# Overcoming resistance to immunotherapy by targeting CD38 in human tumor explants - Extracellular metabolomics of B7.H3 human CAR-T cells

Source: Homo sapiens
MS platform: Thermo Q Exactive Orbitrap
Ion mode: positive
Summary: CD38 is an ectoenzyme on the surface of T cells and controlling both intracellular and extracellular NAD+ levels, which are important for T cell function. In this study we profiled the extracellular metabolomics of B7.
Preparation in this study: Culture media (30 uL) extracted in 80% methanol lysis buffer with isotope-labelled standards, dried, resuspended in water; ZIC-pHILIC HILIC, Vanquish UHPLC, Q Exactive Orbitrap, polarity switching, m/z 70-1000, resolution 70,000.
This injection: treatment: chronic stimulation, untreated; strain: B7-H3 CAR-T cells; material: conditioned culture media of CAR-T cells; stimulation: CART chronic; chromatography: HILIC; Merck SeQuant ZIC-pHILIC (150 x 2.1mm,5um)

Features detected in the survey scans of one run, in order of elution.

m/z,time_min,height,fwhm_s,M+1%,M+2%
314.108,4.99,4.1e5,23,-,-
393.069,5.01,5.6e5,25,-,-
200.140,5.01,5.3e5,26,-,-
729.207,5.01,4.4e5,20,-,-
157.061,5.03,2.9e6,32,-,-
325.122,5.03,1.0e6,44,-,-
206.048,5.03,4.6e5,23,-,-
155.045,5.03,3.9e5,14,-,-
104.071,5.05,3.7e6,7,-,-
129.066,5.05,9.9e5,22,-,-
127.123,5.05,8.1e5,14,-,-
168.065,5.05,5.5e5,10,-,-
218.103,5.05,4.2e5,23,-,-
347.104,5.05,3.8e5,23,-,-
312.127,5.05,3.6e5,11,-,-
252.034,5.07,6.6e5,44,-,-
273.108,5.07,3.7e5,37,-,-
255.098,5.09,2.8e6,47,-,-
258.134,5.09,2.5e6,31,-,-
248.150,5.09,1.3e6,26,-,-
155.034,5.09,1.0e6,24,-,-
320.151,5.09,1.0e6,11,-,-
398.128,5.09,1.0e6,11,-,-
415.099,5.09,9.2e5,34,-,-
377.094,5.09,9.1e5,23,-,-
234.149,5.09,7.9e5,38,-,-
192.102,5.09,5.8e5,30,-,-
417.110,5.09,5.2e5,28,-,-
412.129,5.09,5.0e5,16,-,-
190.071,5.09,4.3e5,16,-,-
256.093,5.09,4.2e5,30,-,-
415.124,5.09,4.2e5,14,-,-
210.088,5.09,3.6e5,20,-,-
201.124,5.11,2.3e6,18,13,-
245.113,5.11,1.7e6,40,-,-
248.094,5.11,1.5e6,20,-,-
173.045,5.11,1.3e6,24,-,-
189.074,5.11,1.3e6,11,-,-
144.066,5.11,1.2e6,23,-,-
168.113,5.11,9.7e5,20,-,-
114.055,5.11,8.1e5,24,-,-
240.098,5.11,8.0e5,30,-,-
510.229,5.11,7.2e5,11,-,-
458.201,5.11,6.8e5,8,-,-
222.080,5.11,6.6e5,31,-,-
160.061,5.11,6.5e5,23,-,-
199.072,5.11,5.9e5,17,-,-
317.140,5.11,5.6e5,30,-,-
376.177,5.11,5.5e5,17,-,-
158.081,5.11,5.3e5,23,-,-
146.981,5.11,4.1e5,20,-,-
168.077,5.11,3.7e5,23,-,-
230.139,5.13,2.4e6,33,-,-
127.050,5.13,1.0e6,25,-,-
331.130,5.13,9.3e5,11,-,-
138.055,5.13,7.0e5,14,-,-
196.072,5.13,4.1e5,25,-,-
358.167,5.13,3.9e5,10,-,-
201.087,5.15,2.6e6,22,17,-
414.121,5.15,2.1e6,20,-,-
312.152,5.15,9.7e5,14,-,-
287.141,5.15,8.5e5,11,-,-
194.085,5.15,7.8e5,38,-,-
152.071,5.15,4.5e5,30,-,-
293.121,5.17,3.9e6,17,13,-
291.119,5.17,3.7e6,17,-,-
394.188,5.17,3.1e6,21,20,-
313.092,5.17,2.9e6,18,-,-
232.101,5.17,1.9e6,17,12,-
296.160,5.17,1.9e6,36,-,-
413.125,5.17,1.6e6,18,-,-
139.098,5.17,1.3e6,18,-,-
183.077,5.17,1.2e6,21,-,-
242.114,5.17,1.2e6,26,-,-
393.192,5.17,9.4e5,14,-,-
112.040,5.17,6.7e5,16,-,-
273.119,5.17,6.1e5,13,-,-
112.084,5.17,5.5e5,13,-,-
213.124,5.17,4.4e5,34,-,-
201.074,5.17,4.1e5,10,-,-
156.071,5.17,4.1e5,17,-,-
312.095,5.17,4.1e5,18,-,-
284.124,5.17,3.9e5,25,-,-
84.045,5.17,3.8e5,48,-,-
98.097,5.17,3.6e5,10,-,-
215.070,5.19,3.1e6,14,-,-
142.067,5.19,1.8e6,16,-,-
102.055,5.19,1.5e6,21,-,-
123.081,5.19,1.5e6,14,-,-
192.092,5.19,1.4e6,15,-,-
137.040,5.19,1.4e6,7,-,-
124.063,5.19,1.2e6,15,-,-
127.056,5.19,9.7e5,18,-,-
175.077,5.19,8.9e5,15,-,-
176.092,5.19,8.3e5,32,-,-
226.069,5.19,5.7e5,11,-,-
156.051,5.19,5.5e5,20,-,-
137.038,5.19,5.0e5,15,-,-
211.072,5.19,4.2e5,21,-,-
137.002,5.19,4.2e5,8,-,-
292.140,5.19,4.0e5,36,-,-
100.044,5.19,3.8e5,15,-,-
259.137,5.19,3.8e5,23,-,-
292.125,5.21,1.7e6,16,-,-
101.041,5.21,1.3e6,16,-,-
195.077,5.21,1.3e6,18,-,-
308.155,5.21,1.3e6,16,-,-
240.109,5.21,8.6e5,10,-,-
168.066,5.21,7.8e5,17,-,-
137.088,5.21,5.0e5,10,-,-
141.071,5.21,4.6e5,13,-,-
511.138,5.21,4.5e5,17,-,-
118.067,5.21,4.5e5,16,-,-
168.139,5.21,4.4e5,32,-,-
283.140,5.21,4.4e5,26,-,-
256.101,5.21,3.6e5,17,-,-
112.087,5.22,2.7e6,18,-,-
166.098,5.22,1.9e6,23,-,-
410.181,5.22,1.8e6,15,-,-
409.185,5.22,1.5e6,16,-,-
137.050,5.22,1.5e6,15,-,-
98.071,5.22,9.6e5,10,-,-
137.053,5.22,7.9e5,16,-,-
315.103,5.22,6.8e5,9,-,-
113.071,5.22,6.6e5,31,-,-
101.071,5.22,5.9e5,20,-,-
261.041,5.22,5.7e5,17,-,-
214.144,5.22,5.6e5,13,-,-
202.180,5.22,5.4e5,25,-,-
234.098,5.22,4.5e5,34,-,-
282.118,5.22,4.5e5,23,-,-
297.163,5.22,4.4e5,15,-,-
207.072,5.22,4.4e5,15,-,-
186.113,5.22,4.1e5,23,-,-
364.137,5.22,3.9e5,11,-,-
189.087,5.22,3.8e5,14,-,-
209.118,5.24,2.0e6,17,-,-
154.098,5.24,2.0e6,16,-,-
157.067,5.24,1.7e6,15,-,-
228.098,5.24,1.1e6,14,-,-
151.087,5.24,8.7e5,15,-,-
273.085,5.24,8.6e5,13,-,-
157.097,5.24,8.4e5,10,-,-
185.056,5.24,8.1e5,17,-,-
89.071,5.24,7.7e5,15,-,-
109.076,5.24,7.5e5,15,-,-
176.071,5.24,7.1e5,20,-,-
138.055,5.24,6.4e5,13,-,-
178.073,5.24,5.6e5,13,-,-
179.093,5.24,5.4e5,44,-,-
163.098,5.24,4.4e5,30,-,-
204.124,5.24,4.2e5,17,-,-
110.035,5.24,4.1e5,17,-,-
226.119,5.24,4.1e5,28,-,-
188.093,5.24,4.0e5,16,-,-
154.050,5.24,3.6e5,10,-,-
200.055,5.26,7.9e5,21,-,-
308.117,5.26,6.3e5,20,-,-
173.083,5.26,4.0e5,10,-,-
272.129,5.28,5.9e5,10,-,-
134.081,5.28,4.7e5,15,-,-
138.043,5.30,3.2e6,20,-,-
273.126,5.30,2.5e6,11,17,-
295.066,5.30,2.4e6,15,13,-
156.085,5.30,5.1e5,16,-,-
172.097,5.30,4.6e5,23,-,-
175.002,5.32,2.6e6,20,-,-
137.041,5.32,1.8e6,13,-,-
262.165,5.32,1.5e6,21,15,-
509.219,5.32,1.5e6,54,-,-
203.103,5.32,1.5e6,20,-,-
97.076,5.32,7.1e5,18,-,-
124.040,5.32,5.5e5,24,-,-
104.107,5.32,4.4e5,37,-,-
290.087,5.32,4.1e5,34,-,-
310.114,5.32,3.9e5,21,-,-
375.122,5.32,3.8e5,18,-,-
183.069,5.32,3.8e5,9,-,-
130.159,5.34,3.2e6,28,-,-
424.216,5.34,2.6e6,8,20,-
142.050,5.34,1.6e6,20,-,-
324.183,5.34,1.2e6,9,-,-
266.104,5.34,9.0e5,10,-,-
187.225,5.34,8.1e5,37,-,-
119.035,5.34,7.3e5,15,-,-
428.157,5.34,6.4e5,9,-,-
289.140,5.34,6.3e5,20,-,-
174.090,5.34,5.7e5,16,-,-
145.048,5.34,4.9e5,16,-,-
164.082,5.34,3.7e5,30,-,-
423.220,5.36,1.7e6,7,-,-
148.097,5.36,1.1e6,16,-,-
366.138,5.36,4.5e5,5,-,-
144.139,5.36,3.9e5,23,-,-
86.093,5.38,1.1e6,8,-,-
427.160,5.38,4.7e5,8,-,-
138.055,5.38,4.3e5,24,-,-
83.060,5.40,3.8e6,9,-,-
126.066,5.42,2.0e6,21,-,-
73.076,5.42,1.9e6,26,-,-
